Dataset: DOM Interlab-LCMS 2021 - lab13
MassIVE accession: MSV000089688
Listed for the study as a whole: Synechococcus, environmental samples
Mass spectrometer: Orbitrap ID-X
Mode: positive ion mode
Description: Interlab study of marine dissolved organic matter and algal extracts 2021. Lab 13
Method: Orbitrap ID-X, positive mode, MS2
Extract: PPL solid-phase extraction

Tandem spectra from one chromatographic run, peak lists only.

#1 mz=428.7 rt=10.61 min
Minor [<15%]: m/z 173.5, 273.3, 287.4, 288.4, 289.4, 301.4, 316.4, 319.5, 333.5, 347.5, 351.5, 361.5, 373.5, 379.6, 393.6, 411.6
Intermediate [15-50%]: m/z 372.5
Dominant [>50%]: m/z 428.6

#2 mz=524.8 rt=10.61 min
Intermediate [15-50%]: m/z 397.6, 415.6, 415.6, 429.6, 429.7, 443.6, 443.6, 447.6, 457.6, 476.7, 489.7, 489.7, 493.7
Dominant [>50%]: m/z 457.7, 475.7, 475.7, 507.7, 507.8

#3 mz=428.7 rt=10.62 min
Minor [<15%]: m/z 259.4, 273.3, 287.4, 288.4, 289.4, 301.4, 316.4, 319.5, 333.5, 347.5, 351.5, 361.5, 373.5, 379.6, 393.6, 411.6
Intermediate [15-50%]: m/z 372.5
Dominant [>50%]: m/z 428.6

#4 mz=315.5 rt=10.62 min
Intermediate [15-50%]: m/z 109.2, 205.3, 247.4, 265.4, 283.4
Dominant [>50%]: m/z 81.2, 95.2, 106.2, 109.2, 127.2, 149.2, 163.3, 255.4, 315.5, 315.5, 315.6

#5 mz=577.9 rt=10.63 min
Minor [<15%]: m/z 102.2, 134.2, 227.3, 483.7, 511.7, 529.7, 529.8, 543.8, 545.9, 561.8, 577.8, 577.9
Intermediate [15-50%]: m/z 245.4, 278.4, 402.7, 577.8, 577.9
Dominant [>50%]: m/z 277.4

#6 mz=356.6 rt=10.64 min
Intermediate [15-50%]: m/z 95.2, 107.2, 109.2, 119.2, 125.2, 133.2, 219.4, 229.3, 247.4, 282.5, 289.5, 297.4, 339.5
Dominant [>50%]: m/z 90.1, 242.4, 307.5

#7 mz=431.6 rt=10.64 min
Intermediate [15-50%]: m/z 119.2, 167.2, 173.5, 205.3, 305.4, 323.5, 339.5, 351.5, 365.6, 371.6, 382.6, 383.6, 399.6, 413.6, 431.6, 431.7
Dominant [>50%]: m/z 431.6

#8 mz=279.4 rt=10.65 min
Minor [<15%]: m/z 81.2, 95.2, 119.2, 121.2, 131.2, 149.2, 159.3, 191.3, 201.2, 201.3, 219.4, 234.4, 261.4, 279.4, 279.5
Intermediate [15-50%]: m/z 219.3, 247.4
Dominant [>50%]: m/z 279.4

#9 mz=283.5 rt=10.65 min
Intermediate [15-50%]: m/z 81.2, 95.2, 107.2, 109.2, 111.2, 121.2, 121.2, 181.3, 195.4, 223.4, 223.4
Dominant [>50%]: m/z 149.2, 251.4, 265.4, 269.4, 283.4

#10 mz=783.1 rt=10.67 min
Minor [<15%]: m/z 119.2, 151.2, 159.3, 173.3, 205.3, 211.3, 229.3, 233.3, 271.6, 325.5, 565.8, 678.1, 748.1
Intermediate [15-50%]: m/z 196.4, 270.6, 322.6, 783.2
Dominant [>50%]: m/z 173.5

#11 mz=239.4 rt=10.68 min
Minor [<15%]: m/z 55.1
Intermediate [15-50%]: m/z 57.1, 81.2, 93.2, 95.1, 95.2, 105.2, 119.2, 121.2, 161.3, 175.3, 189.3, 211.4, 221.4
Dominant [>50%]: m/z 179.3, 207.3, 239.4

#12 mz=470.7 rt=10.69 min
Intermediate [15-50%]: m/z 301.4, 315.5, 329.5, 343.5, 343.5, 361.5, 375.6, 379.6, 389.5, 393.6, 403.6, 403.6, 421.6, 424.7, 435.6, 435.7, 453.7
Dominant [>50%]: m/z 421.6

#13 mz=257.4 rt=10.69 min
Minor [<15%]: m/z 81.2, 93.2, 95.2, 104.1, 105.2, 119.2, 123.2, 133.2, 147.3, 171.3, 225.4, 243.4
Intermediate [15-50%]: m/z 161.3, 189.3, 239.4
Dominant [>50%]: m/z 179.3, 207.3

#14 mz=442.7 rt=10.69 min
Intermediate [15-50%]: m/z 255.4, 273.4, 283.4, 287.4, 301.4, 315.5, 333.5, 343.5, 347.5, 361.5, 365.6, 375.6, 393.5, 407.6, 425.6
Dominant [>50%]: m/z 393.6

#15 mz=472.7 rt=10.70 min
Intermediate [15-50%]: m/z 299.4, 313.5, 316.5, 331.5, 345.5, 363.5, 373.5, 377.6, 381.6, 395.6, 405.6, 423.6, 424.6, 437.7, 455.7
Dominant [>50%]: m/z 391.6, 405.6, 423.6

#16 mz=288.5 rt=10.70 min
Minor [<15%]: m/z 57.1, 95.2, 106.2, 109.2, 115.2, 119.2, 121.2, 139.2, 147.3, 175.3, 193.4, 221.4, 240.4, 288.6
Intermediate [15-50%]: m/z 211.4, 288.6
Dominant [>50%]: m/z 239.4

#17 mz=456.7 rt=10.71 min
Intermediate [15-50%]: m/z 269.4, 287.4, 315.5, 347.5, 347.5, 357.5, 361.6, 375.5, 375.6, 379.6, 408.6, 421.6, 439.7, 456.8
Dominant [>50%]: m/z 329.5, 389.6, 407.6, 407.6

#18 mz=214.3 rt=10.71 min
Minor [<15%]: m/z 214.5
Intermediate [15-50%]: m/z 57.1, 71.2, 214.3
Dominant [>50%]: m/z 102.1

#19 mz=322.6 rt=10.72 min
Minor [<15%]: m/z 81.2, 93.2, 95.2, 109.2, 121.2, 203.3, 210.4, 263.4, 273.5, 291.4, 304.5, 305.5, 305.5, 322.5
Intermediate [15-50%]: m/z 72.2
Dominant [>50%]: m/z 322.6

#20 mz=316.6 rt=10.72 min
Minor [<15%]: m/z 70.1, 71.2, 85.2, 88.2, 298.6, 316.7
Intermediate [15-50%]: m/z 106.2
Dominant [>50%]: m/z 316.6

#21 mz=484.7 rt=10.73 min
Intermediate [15-50%]: m/z 315.5, 325.5, 343.5, 357.5, 375.6, 385.5, 389.6, 393.6, 403.6, 407.6, 435.6, 435.7, 436.6, 449.7, 449.7, 467.7
Dominant [>50%]: m/z 417.6, 435.6

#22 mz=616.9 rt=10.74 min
Dominant [>50%]: m/z 95.2, 109.2, 123.2, 155.2, 163.2, 167.2, 169.3, 205.3, 259.4, 281.4, 457.6, 517.7, 549.8, 567.8, 581.8, 616.9, 616.9, 617.0

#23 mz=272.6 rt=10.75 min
Minor [<15%]: m/z 57.1, 71.2, 85.2, 107.2, 163.3, 191.3, 213.3, 213.3, 222.4, 237.4, 240.4, 241.4, 272.5, 272.6
Intermediate [15-50%]: m/z 62.1
Dominant [>50%]: m/z 272.6

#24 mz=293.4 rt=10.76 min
Minor [<15%]: m/z 69.1, 119.2, 145.2, 215.4, 233.3, 243.4, 293.5
Intermediate [15-50%]: m/z 81.2, 95.2, 109.2, 149.2, 173.3, 233.4, 279.4, 293.5
Dominant [>50%]: m/z 261.4

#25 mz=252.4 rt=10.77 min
Minor [<15%]: m/z 81.2, 95.2, 96.2, 109.2, 119.2, 121.2, 126.1, 173.5, 193.3, 211.3, 211.4
Intermediate [15-50%]: m/z 150.2, 173.5, 178.3, 220.4, 252.4
Dominant [>50%]: m/z 192.3

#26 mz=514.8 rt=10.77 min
Intermediate [15-50%]: m/z 173.5, 327.5, 355.5, 373.5, 387.6, 405.6, 415.6, 419.6, 433.6, 437.7, 447.6, 447.7, 465.6, 466.7, 479.7, 497.7
Dominant [>50%]: m/z 465.7, 514.8

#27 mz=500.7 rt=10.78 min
Intermediate [15-50%]: m/z 173.5, 359.5, 373.5, 387.5, 391.6, 401.6, 405.6, 419.6, 423.6, 433.6, 433.7, 451.7, 452.6, 465.7, 465.7, 483.7
Dominant [>50%]: m/z 419.6, 451.6

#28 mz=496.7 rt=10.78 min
Intermediate [15-50%]: m/z 327.5, 369.5, 397.6, 401.6, 405.6, 419.6, 429.6, 429.7, 447.7, 448.6, 461.7, 461.7, 479.7, 496.9
Dominant [>50%]: m/z 387.6, 415.6, 447.6, 479.7

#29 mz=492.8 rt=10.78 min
Minor [<15%]: m/z 85.1, 95.2, 102.2, 113.1, 155.2, 173.2, 266.5, 285.6, 303.6, 326.6, 344.7, 367.7, 438.8, 456.8, 474.8
Dominant [>50%]: m/z 284.6, 302.6, 492.8

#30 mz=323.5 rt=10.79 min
Intermediate [15-50%]: m/z 93.2, 119.2, 131.2, 145.2, 147.2, 149.2, 157.3, 159.3, 161.3, 217.4, 323.5
Dominant [>50%]: m/z 81.2, 109.2, 273.5, 291.5, 305.5

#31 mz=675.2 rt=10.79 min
Minor [<15%]: m/z 86.2, 97.2, 99.2, 115.2, 118.2, 119.2, 163.2, 176.3, 234.4, 291.5, 349.6, 407.7, 659.1
Intermediate [15-50%]: m/z 233.4, 658.1, 675.2
Dominant [>50%]: m/z 117.2, 175.3

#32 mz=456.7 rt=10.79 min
Intermediate [15-50%]: m/z 287.4, 287.4, 297.4, 315.5, 347.5, 347.5, 357.5, 361.6, 389.5, 439.6, 439.7, 456.8
Dominant [>50%]: m/z 329.5, 375.6, 389.6, 407.6, 407.6, 421.6

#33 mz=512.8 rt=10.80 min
Intermediate [15-50%]: m/z 164.2, 343.5, 385.5, 397.6, 403.6, 417.6, 435.6, 445.6, 464.7, 477.7, 477.7, 495.7, 495.7
Dominant [>50%]: m/z 431.6, 445.7, 463.7, 463.7, 512.9

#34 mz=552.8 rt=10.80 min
Intermediate [15-50%]: m/z 411.6, 425.6, 443.6, 453.6, 457.7, 471.7, 485.7, 503.8, 504.7, 517.8, 518.8, 521.8, 535.8, 552.8
Dominant [>50%]: m/z 485.7, 503.7, 503.7, 517.8

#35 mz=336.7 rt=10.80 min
Minor [<15%]: m/z 72.2, 81.2, 93.2, 173.5, 193.3, 196.4, 217.3, 229.4, 245.4, 245.4, 259.4, 277.4, 287.4, 305.5
Intermediate [15-50%]: m/z 86.2, 210.4
Dominant [>50%]: m/z 336.7

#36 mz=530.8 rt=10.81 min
Intermediate [15-50%]: m/z 95.2, 109.2, 167.2, 431.6, 431.6, 463.7, 463.7, 481.6, 481.7, 530.8
Dominant [>50%]: m/z 173.5, 262.4, 421.6, 449.6, 449.7, 481.7, 482.7, 530.8

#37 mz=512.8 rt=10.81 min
Intermediate [15-50%]: m/z 371.5, 385.5, 397.6, 413.6, 417.6, 417.6, 431.6, 445.6, 464.7, 477.7, 495.7, 495.7, 512.9
Dominant [>50%]: m/z 403.6, 431.6, 445.7, 463.7, 463.7

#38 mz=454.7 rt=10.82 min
Intermediate [15-50%]: m/z 129.2, 285.4, 299.5, 313.5, 327.5, 331.5, 359.5, 363.5, 377.6, 387.6, 391.6, 419.6, 419.7, 423.6
Dominant [>50%]: m/z 345.5, 373.5, 405.6, 437.7

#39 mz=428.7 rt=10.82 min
Intermediate [15-50%]: m/z 259.4, 273.4, 287.4, 291.4, 301.4, 319.5, 329.5, 333.5, 337.5, 351.5, 361.5, 380.6, 393.6, 411.6, 428.8
Dominant [>50%]: m/z 347.5, 379.6

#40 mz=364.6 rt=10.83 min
Intermediate [15-50%]: m/z 107.2, 173.3, 191.3, 227.4, 245.4, 251.4, 255.4, 273.4, 283.4, 287.5, 305.5, 315.5, 347.5, 364.6
Dominant [>50%]: m/z 287.4, 333.5, 364.7

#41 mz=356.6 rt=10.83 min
Intermediate [15-50%]: m/z 81.2, 95.2, 109.2, 116.2, 191.3, 205.3, 233.3, 247.4, 271.4, 279.4, 289.5, 307.5, 307.5, 321.5, 324.5
Dominant [>50%]: m/z 356.6

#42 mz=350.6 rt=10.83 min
Intermediate [15-50%]: m/z 167.2, 171.3, 333.5, 350.7
Dominant [>50%]: m/z 83.1, 213.3, 219.3, 231.4, 241.4, 251.4, 259.4, 273.4, 291.4, 301.4, 315.5, 319.5, 333.5

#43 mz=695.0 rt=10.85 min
Intermediate [15-50%]: m/z 95.1, 109.2, 109.2, 121.2, 123.2, 147.3, 159.3, 161.3, 167.3, 173.5, 177.3, 183.3, 233.3, 296.6, 535.7, 660.0
Dominant [>50%]: m/z 173.5, 695.0

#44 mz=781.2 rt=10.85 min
Intermediate [15-50%]: m/z 146.9, 146.9, 149.2, 163.2, 189.3, 219.4, 261.4, 298.6, 317.6, 402.6, 763.1, 764.1, 764.2, 781.1, 781.2, 781.3
Dominant [>50%]: m/z 296.6, 316.6

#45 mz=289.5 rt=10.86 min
Minor [<15%]: m/z 119.2, 133.2, 145.2, 147.3, 161.3, 173.3, 173.5, 207.3, 229.3, 229.4, 271.4, 289.4, 289.5, 289.6
Intermediate [15-50%]: m/z 289.5
Dominant [>50%]: m/z 247.4

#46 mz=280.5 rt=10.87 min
Minor [<15%]: m/z 107.2, 130.2, 133.2, 239.4, 248.4, 249.4, 263.5, 280.4
Intermediate [15-50%]: m/z 57.1, 71.2
Dominant [>50%]: m/z 89.1, 151.2

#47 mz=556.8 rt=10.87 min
Intermediate [15-50%]: m/z 133.2, 153.2, 357.5, 399.6, 417.6, 431.6, 445.6, 478.7, 492.7, 510.7, 524.8
Dominant [>50%]: m/z 449.6, 459.7, 477.6, 477.7, 491.7, 509.7, 509.7

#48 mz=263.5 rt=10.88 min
Minor [<15%]: m/z 107.2, 130.2, 133.2, 173.5, 203.3, 231.4, 263.4, 263.5, 263.5
Intermediate [15-50%]: m/z 57.1, 71.2
Dominant [>50%]: m/z 89.1, 151.2

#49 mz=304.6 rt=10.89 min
Minor [<15%]: m/z 92.1, 213.5
Intermediate [15-50%]: m/z 58.1, 91.1, 212.4
Dominant [>50%]: m/z 304.6

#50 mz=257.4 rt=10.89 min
Minor [<15%]: m/z 55.1, 105.2, 119.2, 123.2, 133.2, 135.3, 137.3, 147.3
Intermediate [15-50%]: m/z 81.2, 95.2, 171.3, 179.3, 189.3, 207.3, 225.4
Dominant [>50%]: m/z 161.3, 243.4

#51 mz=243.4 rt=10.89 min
Minor [<15%]: m/z 55.1, 83.2, 135.3
Intermediate [15-50%]: m/z 81.2, 95.2, 105.2, 119.2, 123.2, 133.2, 137.3, 171.3, 189.3, 207.3, 225.4
Dominant [>50%]: m/z 161.3, 179.3, 243.4

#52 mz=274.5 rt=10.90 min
Minor [<15%]: m/z 81.2, 95.2, 119.2, 123.2, 133.2, 171.3, 225.4, 257.4, 274.5, 274.5
Intermediate [15-50%]: m/z 161.3, 179.3, 189.3, 207.3, 239.4
Dominant [>50%]: m/z 243.4

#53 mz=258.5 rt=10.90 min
Minor [<15%]: m/z 57.1, 62.1, 81.2, 95.2, 96.2, 161.3, 172.3, 180.3, 190.3, 208.3, 226.4, 240.5
Intermediate [15-50%]: m/z 162.3, 244.4
Dominant [>50%]: m/z 58.1, 258.5

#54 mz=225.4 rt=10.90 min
Intermediate [15-50%]: m/z 55.1, 67.1, 93.2, 105.2, 123.2, 133.2, 147.3, 162.1, 171.3, 179.3, 189.3, 207.3
Dominant [>50%]: m/z 81.2, 95.2, 118.1, 119.2, 161.3, 225.4

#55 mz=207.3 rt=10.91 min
Minor [<15%]: m/z 55.1, 85.0
Intermediate [15-50%]: m/z 67.1, 81.2, 91.1, 93.2, 95.2, 105.2, 109.2, 119.2, 123.2, 133.2, 147.3, 161.3, 171.3
Dominant [>50%]: m/z 179.3, 189.3, 207.3

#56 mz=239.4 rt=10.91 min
Minor [<15%]: m/z 55.1, 85.1
Intermediate [15-50%]: m/z 57.1, 81.2, 93.2, 95.2, 105.2, 119.2, 123.2, 147.3, 161.3, 165.3, 189.3, 193.4, 221.4, 239.4
Dominant [>50%]: m/z 179.3, 207.3

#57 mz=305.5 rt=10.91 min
Minor [<15%]: m/z 58.1, 59.1, 92.1, 105.2, 119.2, 131.2, 133.2, 145.2, 161.3, 212.4, 245.4, 273.5, 305.5
Intermediate [15-50%]: m/z 91.1, 213.5
Dominant [>50%]: m/z 305.6

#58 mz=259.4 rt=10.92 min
Minor [<15%]: m/z 59.1, 69.1, 95.2, 157.3, 185.3, 199.3, 227.3, 241.4, 244.9, 245.4
Intermediate [15-50%]: m/z 58.1, 171.3, 173.5, 173.5, 199.3, 259.4, 259.4
Dominant [>50%]: m/z 259.5

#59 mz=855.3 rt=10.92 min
Minor [<15%]: m/z 147.3, 170.2, 191.1, 196.4, 219.2, 220.2, 225.3, 247.6, 261.4, 283.8, 304.6, 310.4, 353.7, 472.6, 573.7, 648.7, 720.8
Dominant [>50%]: m/z 173.5

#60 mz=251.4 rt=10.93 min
Minor [<15%]: m/z 59.1, 67.1, 81.2, 93.2, 95.2, 107.2, 109.2, 131.2, 145.2, 149.2, 191.3, 251.4, 251.4
Intermediate [15-50%]: m/z 191.3
Dominant [>50%]: m/z 173.3, 219.4

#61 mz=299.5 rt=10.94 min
Minor [<15%]: m/z 58.1, 81.2, 93.2, 95.2, 107.2, 109.2, 165.3, 165.3, 250.4, 282.6, 299.5
Intermediate [15-50%]: m/z 57.1, 207.3, 258.5, 281.5
Dominant [>50%]: m/z 249.4

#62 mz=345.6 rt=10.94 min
Intermediate [15-50%]: m/z 95.2, 107.2, 109.2, 121.2, 139.2, 219.4, 247.4, 277.5, 285.4, 295.5, 297.5, 315.5, 345.5
Dominant [>50%]: m/z 279.4, 345.5, 345.6

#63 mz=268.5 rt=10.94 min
Minor [<15%]: m/z 55.1, 57.1, 67.1, 69.1, 81.2, 93.2, 109.2, 111.2, 146.8, 163.3, 219.4, 237.4, 255.4
Intermediate [15-50%]: m/z 95.2, 107.2, 191.3, 208.4
Dominant [>50%]: m/z 268.5

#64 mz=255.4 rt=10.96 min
Intermediate [15-50%]: m/z 69.1, 93.2, 95.2, 97.2, 97.2, 107.2, 121.2, 135.3, 149.3, 237.4, 255.4, 255.4
Dominant [>50%]: m/z 177.3, 195.3, 205.3, 223.4

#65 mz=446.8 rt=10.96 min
Minor [<15%]: m/z 95.2, 107.2, 109.2, 119.2, 136.2, 137.2, 173.5, 279.5, 383.5, 387.6, 414.7, 415.6, 415.6, 429.7, 446.7
Intermediate [15-50%]: m/z 446.8
Dominant [>50%]: m/z 136.2, 446.8

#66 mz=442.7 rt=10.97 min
Minor [<15%]: m/z 442.7, 442.8
Intermediate [15-50%]: m/z 255.4, 273.4, 283.4, 287.4, 301.4, 315.5, 329.5, 333.5, 343.5, 347.5, 365.6, 375.6, 407.6, 425.6
Dominant [>50%]: m/z 361.5, 393.6

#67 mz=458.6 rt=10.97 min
Minor [<15%]: m/z 95.2, 109.2, 121.2, 195.4, 210.4, 294.6, 331.5, 336.5, 349.5, 372.5, 409.6, 458.6, 458.8
Intermediate [15-50%]: m/z 196.4, 208.4, 322.4, 358.4
Dominant [>50%]: m/z 194.4

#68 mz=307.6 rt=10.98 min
Minor [<15%]: m/z 69.1, 81.2, 107.2, 119.2, 121.2, 145.2, 159.3, 275.4, 307.6
Intermediate [15-50%]: m/z 71.2, 133.2, 195.3, 219.4, 275.5, 293.4
Dominant [>50%]: m/z 89.1

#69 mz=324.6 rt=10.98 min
Minor [<15%]: m/z 93.2, 133.2
Intermediate [15-50%]: m/z 71.2, 81.2, 95.2, 107.2, 119.2, 121.2, 133.2, 159.3, 173.3, 195.3, 275.5, 293.5
Dominant [>50%]: m/z 89.1, 307.6

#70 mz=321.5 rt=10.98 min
Intermediate [15-50%]: m/z 109.2, 119.2, 121.2, 233.4, 261.4, 273.4, 289.4, 303.5, 321.5
Dominant [>50%]: m/z 173.5, 193.3, 219.4, 261.4, 271.4, 289.5, 321.5

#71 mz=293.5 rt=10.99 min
Minor [<15%]: m/z 81.2, 93.2, 95.1, 95.2, 135.2, 159.3, 173.3, 251.4, 275.4, 275.5, 293.4, 293.5
Intermediate [15-50%]: m/z 215.4, 219.4, 233.4, 293.5
Dominant [>50%]: m/z 261.4

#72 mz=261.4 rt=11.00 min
Minor [<15%]: m/z 69.1, 93.2, 159.2, 173.3, 201.3
Intermediate [15-50%]: m/z 111.2, 131.2, 135.2, 145.2, 159.3, 173.3, 173.5, 187.3, 201.3, 219.4, 229.3, 261.4
Dominant [>50%]: m/z 261.4

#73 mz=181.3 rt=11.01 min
Minor [<15%]: m/z 79.1, 93.2, 97.2, 99.1, 107.2, 121.2, 121.2, 125.2, 135.3, 163.3, 173.5, 181.2, 181.3
Intermediate [15-50%]: m/z 58.0, 173.5, 181.3
Dominant [>50%]: m/z 117.1, 140.1

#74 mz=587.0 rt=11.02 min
Minor [<15%]: m/z 87.1, 107.2, 109.2, 117.2, 146.2, 173.5, 203.3, 371.6, 505.7, 519.7, 519.8, 537.8, 538.8, 551.8, 570.0, 586.9, 587.0
Dominant [>50%]: m/z 145.2
